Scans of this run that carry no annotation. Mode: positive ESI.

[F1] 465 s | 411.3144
* 409.2931: I = 100
* 255.2037: I = 88
* 86.1051: I = 67
* 125.1334: I = 65
* 155.0640: I = 62
* 161.1326: I = 62
* 393.2138: I = 62
* 87.0413: I = 60
* 120.0810: I = 60
* 199.1535: I = 60

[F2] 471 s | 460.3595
* 165.0930: I = 100
* 309.2798: I = 76
* 167.1827: I = 37
* 83.0841: I = 20
* 460.3637: I = 20
* 189.0989: I = 17
* 423.3697: I = 15
* 149.0894: I = 15
* 458.2954: I = 15
* 97.0991: I = 14

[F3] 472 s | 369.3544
* 369.3511: I = 100
* 81.0704: I = 15
* 215.1812: I = 15
* 115.0572: I = 15
* 145.9422: I = 14
* 111.0774: I = 12
* 139.1478: I = 12
* 167.0548: I = 12
* 147.0719: I = 12
* 193.1275: I = 12

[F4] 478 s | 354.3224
* 331.3031: I = 100
* 354.3199: I = 45
* 313.2902: I = 30
* 125.0591: I = 12
* 295.2812: I = 11
* 349.2980: I = 11
* 131.0964: I = 10
* 136.1203: I = 10
* 352.2448: I = 10
* 332.3042: I = 9

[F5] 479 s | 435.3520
* 98.9825: I = 100
* 151.0750: I = 58
* 433.3000: I = 36
* 433.3706: I = 11
* 152.0800: I = 11
* 116.9906: I = 9
* 191.1057: I = 8
* 197.0097: I = 8
* 89.0611: I = 7
* 147.0972: I = 7

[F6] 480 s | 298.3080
* 256.2647: I = 100
* 298.3093: I = 89
* 257.2715: I = 15
* 151.1463: I = 9
* 235.0863: I = 7
* 98.0966: I = 5
* 283.1789: I = 5
* 191.1786: I = 5
* 214.2213: I = 5
* 165.1236: I = 5

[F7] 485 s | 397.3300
* 397.3301: I = 100
* 351.2536: I = 5
* 395.3345: I = 5
* 381.3359: I = 5
* 236.1240: I = 5
* 187.1160: I = 5
* 137.1313: I = 4
* 231.0957: I = 4
* 118.0925: I = 3
* 395.2033: I = 3

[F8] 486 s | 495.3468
* 495.3449: I = 100
* 493.3499: I = 34
* 493.4536: I = 33
* 147.1144: I = 17
* 317.3155: I = 17
* 115.1113: I = 16
* 283.2561: I = 14
* 121.0936: I = 14
* 174.1596: I = 14
* 275.2029: I = 12

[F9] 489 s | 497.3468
* 497.3459: I = 100
* 495.3333: I = 10
* 137.1317: I = 7
* 495.3035: I = 7
* 123.1175: I = 7
* 141.1637: I = 6
* 494.3255: I = 6
* 199.1712: I = 6
* 81.0695: I = 6
* 173.0206: I = 6

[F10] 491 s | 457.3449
* 457.3447: I = 100
* 298.2549: I = 30
* 455.3676: I = 14
* 354.3482: I = 12
* 141.0891: I = 9
* 149.1365: I = 8
* 441.3214: I = 8
* 442.2704: I = 7
* 110.1077: I = 7
* 97.1010: I = 6

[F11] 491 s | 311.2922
* 311.2914: I = 100
* 294.3179: I = 19
* 309.3258: I = 18
* 282.2752: I = 18
* 292.2956: I = 18
* 139.1109: I = 15
* 187.1433: I = 15
* 309.1305: I = 12
* 88.0722: I = 12
* 85.1015: I = 11

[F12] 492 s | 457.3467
* 457.3428: I = 100
* 240.2670: I = 30
* 298.2483: I = 22
* 185.9956: I = 11
* 263.2825: I = 10
* 110.0978: I = 10
* 149.1348: I = 9
* 411.2693: I = 9
* 242.2797: I = 8
* 410.1021: I = 8

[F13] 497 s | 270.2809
* 270.2811: I = 100
* 84.0801: I = 8
* 177.1636: I = 6
* 245.9229: I = 5
* 253.2695: I = 4
* 173.1285: I = 4

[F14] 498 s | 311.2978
* 268.8763: I = 100
* 95.0894: I = 78
* 143.0819: I = 67
* 123.0918: I = 65
* 270.2725: I = 49
* 187.8770: I = 45
* 291.8835: I = 45
* 181.1210: I = 43
* 137.1041: I = 41
* 131.0820: I = 37

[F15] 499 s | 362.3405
* 362.3415: I = 100
* 96.0887: I = 8
* 280.3151: I = 7
* 261.1264: I = 6
* 309.0163: I = 6
* 223.9636: I = 6
* 303.1509: I = 6
* 98.0970: I = 5
* 142.0517: I = 5
* 306.2747: I = 5

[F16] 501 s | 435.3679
* 98.9832: I = 100
* 311.3015: I = 19
* 197.0106: I = 10
* 311.1167: I = 8
* 433.3033: I = 6
* 194.9938: I = 6
* 311.2570: I = 5
* 99.0687: I = 5
* 116.9901: I = 5
* 214.9850: I = 4

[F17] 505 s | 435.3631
* 98.9829: I = 100
* 433.2970: I = 17
* 116.9934: I = 10
* 180.9799: I = 9
* 228.9976: I = 8
* 197.0144: I = 7
* 267.1741: I = 7
* 125.1313: I = 7
* 231.0266: I = 5
* 205.2067: I = 5

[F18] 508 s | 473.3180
* 361.1941: I = 100
* 473.3129: I = 86
* 249.0663: I = 57
* 417.2574: I = 51
* 471.3294: I = 49
* 305.1277: I = 40
* 418.2603: I = 17
* 362.1986: I = 10
* 422.2386: I = 10
* 306.1362: I = 9

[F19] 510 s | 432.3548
* 98.9842: I = 100
* 432.3546: I = 35
* 191.1062: I = 19
* 197.0121: I = 15
* 213.0082: I = 15
* 110.1018: I = 9
* 174.0682: I = 9
* 194.9974: I = 9
* 164.0821: I = 8
* 190.0937: I = 8

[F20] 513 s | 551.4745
* 509.4687: I = 100
* 551.4811: I = 49
* 510.4721: I = 47
* 311.2959: I = 37
* 292.3029: I = 24
* 351.3368: I = 20
* 173.1529: I = 19
* 549.4829: I = 17
* 369.3474: I = 16
* 115.1097: I = 15

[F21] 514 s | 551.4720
* 509.4673: I = 100
* 551.4774: I = 40
* 510.4767: I = 37
* 355.3323: I = 21
* 292.2997: I = 17
* 311.2931: I = 13
* 310.3084: I = 11
* 306.3124: I = 11
* 534.4705: I = 10
* 81.0337: I = 9

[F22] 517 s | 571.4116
* 115.1115: I = 100
* 117.0902: I = 82
* 81.0305: I = 72
* 173.1546: I = 63
* 569.4028: I = 52
* 214.1550: I = 36
* 231.1908: I = 30
* 174.1581: I = 30
* 282.2777: I = 28
* 289.2354: I = 27

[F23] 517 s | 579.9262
* 535.4766: I = 100
* 577.4882: I = 89
* 115.1084: I = 75
* 173.1510: I = 73
* 214.1609: I = 55
* 185.1324: I = 54
* 272.1948: I = 53
* 273.1945: I = 38
* 352.2466: I = 38
* 330.2443: I = 34

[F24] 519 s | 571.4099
* 173.1535: I = 100
* 115.1102: I = 56
* 214.1560: I = 55
* 81.0302: I = 41
* 117.0899: I = 36
* 175.1326: I = 29
* 185.1340: I = 28
* 231.1951: I = 25
* 243.1781: I = 20
* 233.1764: I = 18

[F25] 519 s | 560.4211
* 117.0902: I = 100
* 557.4407: I = 76
* 175.1325: I = 75
* 115.1105: I = 56
* 521.4723: I = 50
* 173.1548: I = 41
* 558.4523: I = 36
* 99.0800: I = 28
* 233.1750: I = 21
* 101.0951: I = 17

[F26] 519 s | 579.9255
* 579.9282: I = 100
* 535.4813: I = 81
* 115.1110: I = 80
* 173.1539: I = 45
* 231.1976: I = 34
* 301.2147: I = 31
* 81.0309: I = 29
* 536.4716: I = 28
* 332.3321: I = 27
* 185.1336: I = 26

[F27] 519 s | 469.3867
* 469.3871: I = 100
* 466.5013: I = 11
* 467.3103: I = 4
* 342.2959: I = 3
* 214.2136: I = 3
* 466.3084: I = 3
* 89.0514: I = 3
* 413.3540: I = 3
* 467.5038: I = 3
* 95.0871: I = 3

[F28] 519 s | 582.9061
* 582.9059: I = 100
* 115.1113: I = 25
* 214.1542: I = 24
* 173.1517: I = 20
* 580.9189: I = 14
* 243.1771: I = 14
* 81.0288: I = 13
* 579.9279: I = 13
* 185.1311: I = 9
* 371.2322: I = 8

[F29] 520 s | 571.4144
* 173.1525: I = 100
* 115.1108: I = 84
* 185.1346: I = 61
* 81.0302: I = 59
* 231.1959: I = 39
* 117.0906: I = 36
* 214.1569: I = 29
* 243.1743: I = 23
* 174.1566: I = 19
* 86.0589: I = 15

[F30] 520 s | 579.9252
* 115.1102: I = 100
* 173.1522: I = 70
* 579.9311: I = 56
* 272.1943: I = 45
* 243.1757: I = 41
* 175.1336: I = 34
* 214.1510: I = 34
* 185.1335: I = 29
* 81.0291: I = 26
* 577.5081: I = 20

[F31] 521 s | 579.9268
* 173.1557: I = 100
* 115.1108: I = 86
* 214.1578: I = 65
* 579.9258: I = 49
* 185.1329: I = 46
* 577.4925: I = 41
* 243.1782: I = 34
* 301.2221: I = 34
* 535.4862: I = 34
* 571.4154: I = 26

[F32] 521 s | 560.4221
* 521.4678: I = 100
* 117.0894: I = 50
* 306.3161: I = 38
* 115.1113: I = 31
* 369.3463: I = 30
* 173.1531: I = 26
* 175.1318: I = 20
* 522.4706: I = 17
* 233.1755: I = 15
* 118.0923: I = 12

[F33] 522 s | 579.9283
* 214.1548: I = 100
* 173.1534: I = 94
* 115.1127: I = 55
* 579.9252: I = 46
* 231.1983: I = 40
* 560.4783: I = 39
* 186.1238: I = 33
* 559.4742: I = 29
* 243.1768: I = 29
* 272.2033: I = 26

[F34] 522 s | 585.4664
* 582.4042: I = 100
* 582.9033: I = 65
* 585.4628: I = 51
* 583.4104: I = 28
* 583.9115: I = 6
* 227.2002: I = 4
* 199.1341: I = 4
* 205.1593: I = 4
* 583.4610: I = 4
* 547.4745: I = 3

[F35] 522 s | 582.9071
* 582.9060: I = 100
* 115.1103: I = 32
* 214.1537: I = 20
* 173.1512: I = 15
* 81.0308: I = 13
* 185.1372: I = 13
* 580.4228: I = 13
* 272.1967: I = 11
* 231.1948: I = 11
* 579.9268: I = 10

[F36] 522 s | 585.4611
* 582.4017: I = 100
* 582.9056: I = 54
* 585.4581: I = 31
* 583.4071: I = 20
* 583.3670: I = 8
* 583.9070: I = 8
* 299.1365: I = 6
* 304.2412: I = 6
* 344.3343: I = 6
* 99.0777: I = 5

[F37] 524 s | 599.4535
* 599.4454: I = 100
* 203.1309: I = 23
* 89.0582: I = 11
* 299.2365: I = 11
* 213.0007: I = 10
* 153.1067: I = 10
* 166.0948: I = 9
* 596.5140: I = 9
* 304.2167: I = 9
* 537.4359: I = 9

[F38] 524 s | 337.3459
* 337.3498: I = 100
* 97.1005: I = 18
* 98.1049: I = 16
* 321.3174: I = 11
* 109.0994: I = 11
* 123.1170: I = 11
* 85.1001: I = 9
* 137.1351: I = 9
* 208.1312: I = 8
* 233.0821: I = 8

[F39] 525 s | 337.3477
* 337.3484: I = 100
* 109.0992: I = 12
* 179.0903: I = 11
* 218.1825: I = 10
* 110.1085: I = 9
* 97.0993: I = 9
* 152.1008: I = 8
* 308.9006: I = 8
* 128.1056: I = 8
* 81.0713: I = 7

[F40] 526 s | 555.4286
* 555.4275: I = 100
* 117.0894: I = 14
* 145.1025: I = 10
* 553.3466: I = 9
* 536.5230: I = 9
* 87.0425: I = 8
* 552.5338: I = 8
* 469.3300: I = 8
* 553.4081: I = 8
* 185.1324: I = 8

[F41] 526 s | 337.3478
* 337.3494: I = 100
* 97.1039: I = 48
* 81.0687: I = 35
* 275.2755: I = 14
* 278.0977: I = 14
* 294.2773: I = 13
* 177.1084: I = 12
* 321.3354: I = 12
* 138.1270: I = 11
* 195.1178: I = 11

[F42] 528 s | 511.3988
* 239.1416: I = 100
* 89.0601: I = 96
* 108.0920: I = 92
* 254.1445: I = 73
* 369.3568: I = 73
* 175.1359: I = 71
* 508.3919: I = 65
* 272.2802: I = 63
* 508.3468: I = 61
* 95.0849: I = 59

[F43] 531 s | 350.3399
* 350.3410: I = 100
* 112.0808: I = 9
* 296.9813: I = 7
* 348.2539: I = 6
* 306.0812: I = 6
* 348.1559: I = 5

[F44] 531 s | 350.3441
* 350.3424: I = 100
* 133.0656: I = 11
* 122.0905: I = 8
* 197.1306: I = 7
* 310.3480: I = 6
* 329.7134: I = 6
* 321.8315: I = 4

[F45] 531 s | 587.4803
* 587.4813: I = 100
* 117.0892: I = 80
* 173.1531: I = 61
* 233.1746: I = 47
* 115.1124: I = 43
* 175.1302: I = 38
* 101.0935: I = 12
* 549.5060: I = 12
* 211.1449: I = 11
* 86.0563: I = 10

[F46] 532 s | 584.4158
* 86.0580: I = 100
* 186.1102: I = 80
* 117.0890: I = 77
* 582.3661: I = 66
* 191.7963: I = 60
* 81.0305: I = 55
* 175.1282: I = 43
* 199.1504: I = 35
* 215.1387: I = 31
* 305.7372: I = 30

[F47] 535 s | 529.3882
* 117.0911: I = 100
* 175.1324: I = 82
* 204.1564: I = 19
* 227.1959: I = 19
* 510.4836: I = 17
* 118.0902: I = 16
* 108.0833: I = 15
* 87.0424: I = 14
* 137.1055: I = 12
* 527.3898: I = 10

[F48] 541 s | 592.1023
* 310.3104: I = 100
* 117.0906: I = 47
* 352.2632: I = 36
* 117.0525: I = 36
* 175.1316: I = 32
* 233.1725: I = 21
* 186.1205: I = 20
* 311.3155: I = 20
* 327.3377: I = 17
* 81.0307: I = 16

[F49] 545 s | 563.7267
* 282.2803: I = 100
* 117.0903: I = 90
* 310.3116: I = 77
* 561.3304: I = 52
* 186.1260: I = 48
* 175.1361: I = 28
* 233.1776: I = 28
* 561.2935: I = 25
* 115.0741: I = 24
* 283.2776: I = 24

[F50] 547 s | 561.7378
* 282.2803: I = 100
* 559.3775: I = 68
* 310.3120: I = 44
* 117.0927: I = 32
* 283.2841: I = 20
* 273.1898: I = 20
* 175.1277: I = 19
* 87.0437: I = 16
* 265.2501: I = 15
* 81.0291: I = 13

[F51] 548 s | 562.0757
* 310.3111: I = 100
* 282.2802: I = 55
* 559.3839: I = 48
* 327.3370: I = 15
* 299.3033: I = 14
* 309.3280: I = 13
* 560.3730: I = 13
* 117.0877: I = 13
* 281.2952: I = 12
* 186.1241: I = 12

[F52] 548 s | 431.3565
* 431.3552: I = 100
* 98.9837: I = 70
* 429.2879: I = 33
* 167.0682: I = 33
* 165.0910: I = 26
* 429.3292: I = 12
* 429.3790: I = 11
* 221.0702: I = 10
* 175.0756: I = 9
* 193.0884: I = 9

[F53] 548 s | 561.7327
* 282.2806: I = 100
* 310.3108: I = 89
* 559.3814: I = 40
* 327.3337: I = 30
* 117.0891: I = 29
* 215.1461: I = 20
* 299.3063: I = 18
* 175.1334: I = 16
* 248.1592: I = 14
* 309.3185: I = 14

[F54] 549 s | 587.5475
* 587.5500: I = 100
* 311.3041: I = 18
* 475.1693: I = 18
* 175.1335: I = 16
* 585.4468: I = 16
* 586.0309: I = 15
* 352.2469: I = 15
* 168.0679: I = 14
* 394.1881: I = 13
* 584.5623: I = 13

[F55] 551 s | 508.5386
* 508.5436: I = 100
* 142.0261: I = 17
* 506.4600: I = 8
* 505.3411: I = 8
* 285.3057: I = 7
* 175.1520: I = 7
* 115.0768: I = 7
* 256.2611: I = 7
* 98.9816: I = 6
* 156.0873: I = 6

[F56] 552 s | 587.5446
* 587.5485: I = 100
* 87.0432: I = 20
* 585.3964: I = 14
* 117.0924: I = 14
* 531.2531: I = 12
* 204.1398: I = 11
* 543.2453: I = 10
* 424.2898: I = 10
* 412.2865: I = 10
* 585.4459: I = 10

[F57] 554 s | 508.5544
* 508.5471: I = 100
* 256.2603: I = 17
* 407.3371: I = 16
* 505.3344: I = 9
* 173.0136: I = 8
* 349.1973: I = 8
* 115.0762: I = 8
* 284.2837: I = 7
* 241.9921: I = 7
* 270.2084: I = 7

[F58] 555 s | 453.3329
* 453.3388: I = 100
* 187.0361: I = 43
* 98.9823: I = 31
* 451.2146: I = 12
* 117.0771: I = 11
* 88.0466: I = 9
* 158.1231: I = 9
* 436.3698: I = 9
* 212.2409: I = 8
* 83.0871: I = 8

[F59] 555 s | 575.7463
* 117.0897: I = 100
* 554.5121: I = 54
* 175.1341: I = 40
* 186.1283: I = 38
* 99.0792: I = 37
* 555.5134: I = 37
* 282.2865: I = 36
* 573.5362: I = 34
* 233.1741: I = 31
* 572.5245: I = 30

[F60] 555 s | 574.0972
* 117.0900: I = 100
* 572.5241: I = 76
* 554.5201: I = 65
* 175.1350: I = 56
* 215.1442: I = 45
* 233.1758: I = 45
* 282.2813: I = 39
* 300.2854: I = 31
* 186.1272: I = 30
* 240.8372: I = 24

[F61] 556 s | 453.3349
* 453.3314: I = 100
* 187.0352: I = 37
* 451.2192: I = 22
* 98.9831: I = 13
* 205.0472: I = 10
* 178.1705: I = 10
* 116.9944: I = 9
* 188.0364: I = 9
* 217.1945: I = 8
* 201.1737: I = 7

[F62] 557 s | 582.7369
* 117.0896: I = 100
* 186.1225: I = 74
* 233.1738: I = 27
* 247.8307: I = 26
* 562.5142: I = 23
* 327.3423: I = 22
* 273.1900: I = 22
* 215.1366: I = 21
* 186.0993: I = 21
* 324.2899: I = 16

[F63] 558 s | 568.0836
* 282.2798: I = 100
* 310.3111: I = 98
* 565.5658: I = 84
* 566.5701: I = 38
* 283.2812: I = 20
* 311.3127: I = 20
* 299.3050: I = 19
* 327.3359: I = 17
* 309.3272: I = 16
* 281.2919: I = 14

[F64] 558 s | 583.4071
* 581.4388: I = 100
* 186.1223: I = 9
* 215.1441: I = 7
* 117.0892: I = 7
* 283.2891: I = 6
* 81.0306: I = 6
* 496.3283: I = 6
* 297.2877: I = 5
* 175.1334: I = 4
* 115.0804: I = 3

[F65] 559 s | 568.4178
* 310.3110: I = 100
* 282.2793: I = 91
* 565.5691: I = 81
* 566.5668: I = 39
* 299.3066: I = 21
* 281.2962: I = 18
* 327.3348: I = 18
* 311.3123: I = 18
* 283.2818: I = 18
* 309.3243: I = 17

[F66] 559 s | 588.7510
* 352.2515: I = 100
* 175.1301: I = 84
* 221.1281: I = 73
* 80.0373: I = 54
* 176.1336: I = 54
* 115.0702: I = 52
* 117.1005: I = 49
* 146.1138: I = 46
* 267.1722: I = 46
* 87.0411: I = 42

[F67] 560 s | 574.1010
* 117.0904: I = 100
* 175.1312: I = 98
* 227.2021: I = 73
* 233.1744: I = 43
* 186.1206: I = 42
* 81.0293: I = 33
* 283.2654: I = 31
* 273.1984: I = 27
* 572.5174: I = 26
* 215.1487: I = 19

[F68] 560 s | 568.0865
* 282.2796: I = 100
* 565.5671: I = 96
* 310.3107: I = 83
* 566.5721: I = 39
* 283.2816: I = 30
* 281.2932: I = 21
* 299.3069: I = 19
* 327.3363: I = 18
* 309.3246: I = 16
* 311.3128: I = 15

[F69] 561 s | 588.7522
* 175.1338: I = 100
* 215.1486: I = 63
* 233.1742: I = 57
* 251.1507: I = 45
* 186.1225: I = 44
* 155.1035: I = 40
* 581.0939: I = 39
* 242.2412: I = 34
* 302.2096: I = 32
* 528.5358: I = 31

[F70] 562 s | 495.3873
* 98.9819: I = 100
* 435.3646: I = 33
* 453.3300: I = 21
* 261.1631: I = 18
* 493.3168: I = 17
* 336.8088: I = 16
* 267.1763: I = 16
* 493.3828: I = 12
* 145.0848: I = 11
* 493.2275: I = 11

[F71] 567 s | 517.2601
* 517.2609: I = 100
* 515.3539: I = 71
* 488.2188: I = 16
* 514.5580: I = 11
* 461.2764: I = 10
* 396.2322: I = 8
* 484.2323: I = 8
* 514.5120: I = 8
* 277.2974: I = 7
* 133.0987: I = 6

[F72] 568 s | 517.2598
* 517.2596: I = 100
* 515.3519: I = 69
* 98.9831: I = 15
* 488.2232: I = 12
* 390.7584: I = 8
* 301.9514: I = 7
* 489.2445: I = 7
* 86.0929: I = 6
* 347.1377: I = 6
* 389.4093: I = 6

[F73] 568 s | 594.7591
* 117.0897: I = 100
* 186.1244: I = 42
* 310.3088: I = 37
* 175.1344: I = 30
* 81.0294: I = 24
* 115.0745: I = 23
* 87.0387: I = 22
* 291.2228: I = 18
* 592.5845: I = 18
* 215.1457: I = 16

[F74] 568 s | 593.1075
* 117.0908: I = 100
* 175.1343: I = 58
* 81.0303: I = 44
* 310.3189: I = 30
* 233.1765: I = 26
* 591.4873: I = 25
* 244.1658: I = 23
* 302.2095: I = 19
* 590.4828: I = 19
* 118.0950: I = 18

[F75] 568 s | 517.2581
* 517.2624: I = 100
* 515.3549: I = 77
* 473.2048: I = 14
* 488.2238: I = 9
* 475.2311: I = 8
* 221.1373: I = 8
* 503.2329: I = 7
* 433.2460: I = 7
* 515.2253: I = 7
* 412.2996: I = 6

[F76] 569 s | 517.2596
* 517.2585: I = 100
* 515.3538: I = 43
* 488.2188: I = 8
* 502.2253: I = 8
* 262.2562: I = 7
* 488.4769: I = 6
* 440.2464: I = 6
* 515.2742: I = 6
* 415.2035: I = 6
* 294.9496: I = 5

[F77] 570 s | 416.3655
* 416.3634: I = 100
* 151.0748: I = 65
* 150.0686: I = 14
* 152.0769: I = 12
* 191.1084: I = 8
* 205.1221: I = 6
* 219.1386: I = 5
* 177.0892: I = 5
* 205.0975: I = 4
* 192.1105: I = 3

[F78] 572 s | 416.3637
* 151.0762: I = 100
* 416.3648: I = 97
* 150.0655: I = 24
* 191.1097: I = 20
* 205.1200: I = 15
* 414.3310: I = 7
* 187.1129: I = 6
* 206.1268: I = 6
* 177.0934: I = 5
* 79.0560: I = 5

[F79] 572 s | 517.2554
* 515.3611: I = 100
* 517.2621: I = 80
* 515.3207: I = 24
* 190.9016: I = 15
* 488.2139: I = 8
* 474.1980: I = 8
* 264.2650: I = 7
* 315.1706: I = 7
* 515.2402: I = 7
* 84.0806: I = 6

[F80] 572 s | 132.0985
* 86.0956: I = 100
* 132.1020: I = 54
* 87.0956: I = 11
* 114.0156: I = 11
* 121.9600: I = 8

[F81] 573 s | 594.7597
* 175.1320: I = 100
* 117.0900: I = 51
* 576.5757: I = 50
* 310.3074: I = 38
* 577.5715: I = 37
* 81.0304: I = 25
* 215.1480: I = 23
* 233.1702: I = 22
* 186.1245: I = 20
* 311.3015: I = 20

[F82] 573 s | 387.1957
* 385.3454: I = 100
* 387.1985: I = 34
* 109.0646: I = 17
* 97.0626: I = 13
* 385.2173: I = 10
* 367.3388: I = 7
* 123.0788: I = 5
* 385.2592: I = 5
* 95.0857: I = 5
* 159.1101: I = 4

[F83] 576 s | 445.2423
* 445.2387: I = 100
* 443.3362: I = 33
* 399.2292: I = 9
* 89.0577: I = 9
* 283.1382: I = 7
* 402.3855: I = 7
* 429.1008: I = 7
* 81.0693: I = 6
* 139.0811: I = 6
* 341.2020: I = 6

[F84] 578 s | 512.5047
* 512.5116: I = 100
* 494.4855: I = 71
* 495.4984: I = 67
* 510.3929: I = 56
* 510.3700: I = 50
* 256.2637: I = 44
* 473.1999: I = 38
* 465.3892: I = 32
* 428.3769: I = 31
* 110.1060: I = 30

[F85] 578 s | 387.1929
* 387.1977: I = 100
* 385.2549: I = 52
* 385.3464: I = 25
* 135.1281: I = 13
* 107.0680: I = 10
* 97.0622: I = 9
* 371.2240: I = 9
* 241.2033: I = 9
* 116.0424: I = 8
* 138.0524: I = 8

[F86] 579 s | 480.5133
* 480.5199: I = 100
* 478.4955: I = 11
* 432.1924: I = 10
* 286.1883: I = 9
* 226.2204: I = 9
* 437.3669: I = 9
* 197.1055: I = 8
* 113.0562: I = 7
* 478.2672: I = 7
* 203.0849: I = 7

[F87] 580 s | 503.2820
* 503.2814: I = 100
* 185.9927: I = 11
* 477.4136: I = 11
* 183.1155: I = 10
* 237.1390: I = 10
* 345.1396: I = 10
* 458.2540: I = 10
* 261.2545: I = 10
* 98.9855: I = 9
* 457.2813: I = 9

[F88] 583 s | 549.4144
* 549.4134: I = 100
* 405.2980: I = 5
* 337.2352: I = 4
* 433.3241: I = 3
* 365.2647: I = 2
* 406.3034: I = 2
* 119.0862: I = 1
* 98.9877: I = 1
* 359.2812: I = 1
* 151.1494: I = 1

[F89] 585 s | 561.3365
* 559.3825: I = 100
* 282.2733: I = 23
* 559.5003: I = 17
* 124.0834: I = 12
* 327.3361: I = 11
* 176.1432: I = 10
* 528.4929: I = 10
* 556.9940: I = 9
* 323.2428: I = 8
* 407.2489: I = 8

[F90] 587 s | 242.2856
* 242.2858: I = 100
* 132.0835: I = 7
* 85.1027: I = 6

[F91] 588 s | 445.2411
* 445.2433: I = 100
* 443.3041: I = 33
* 399.2393: I = 12
* 283.1614: I = 12
* 311.3071: I = 9
* 221.1227: I = 7
* 442.2499: I = 7
* 202.0932: I = 6
* 255.0921: I = 6
* 417.3687: I = 6

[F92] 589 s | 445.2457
* 443.2893: I = 100
* 443.3380: I = 97
* 399.2289: I = 56
* 442.3166: I = 49
* 109.0992: I = 37
* 88.0449: I = 35
* 149.1323: I = 30
* 383.2357: I = 27
* 443.2327: I = 27
* 342.9922: I = 26

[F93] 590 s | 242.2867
* 242.2843: I = 100
* 184.2035: I = 10
* 151.9814: I = 9
* 202.1061: I = 5

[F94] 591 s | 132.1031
* 86.0961: I = 100
* 132.1013: I = 20
* 89.0029: I = 6
* 118.9690: I = 6
* 99.0056: I = 6
* 87.1002: I = 5

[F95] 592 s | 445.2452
* 445.2403: I = 100
* 443.3038: I = 22
* 399.2375: I = 12
* 443.2627: I = 8
* 357.1959: I = 7
* 227.1230: I = 7
* 311.1538: I = 6
* 154.1620: I = 6
* 354.2255: I = 6
* 146.9848: I = 6

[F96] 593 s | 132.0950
* 86.0959: I = 100
* 86.0754: I = 11

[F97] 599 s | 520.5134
* 264.2692: I = 100
* 517.3483: I = 24
* 479.3297: I = 23
* 282.2862: I = 17
* 252.2692: I = 16
* 227.2009: I = 11
* 267.2855: I = 11
* 518.2506: I = 11
* 265.2891: I = 10
* 479.5605: I = 10

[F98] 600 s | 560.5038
* 560.4961: I = 100
* 558.4239: I = 21
* 124.0793: I = 16
* 242.2794: I = 14
* 515.3023: I = 11
* 549.4044: I = 11
* 185.1532: I = 11
* 311.2440: I = 10
* 267.1713: I = 9
* 286.1646: I = 8

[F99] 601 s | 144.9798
* 121.9645: I = 100
* 144.9797: I = 30
* 131.9606: I = 10
* 103.9525: I = 6
* 116.9696: I = 5
* 129.9704: I = 4

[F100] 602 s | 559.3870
* 559.3821: I = 100
* 515.3149: I = 16
* 399.2407: I = 8
* 556.3788: I = 8
* 552.6136: I = 7
* 291.2120: I = 7
* 124.0867: I = 6
* 341.1896: I = 6
* 204.1261: I = 6
* 87.0457: I = 6

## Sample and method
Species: Homo sapiens
MS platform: maXis
Study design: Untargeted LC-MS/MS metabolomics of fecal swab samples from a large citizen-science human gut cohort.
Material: feces
Extract: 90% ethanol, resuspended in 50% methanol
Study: AmericanGut3K dataset
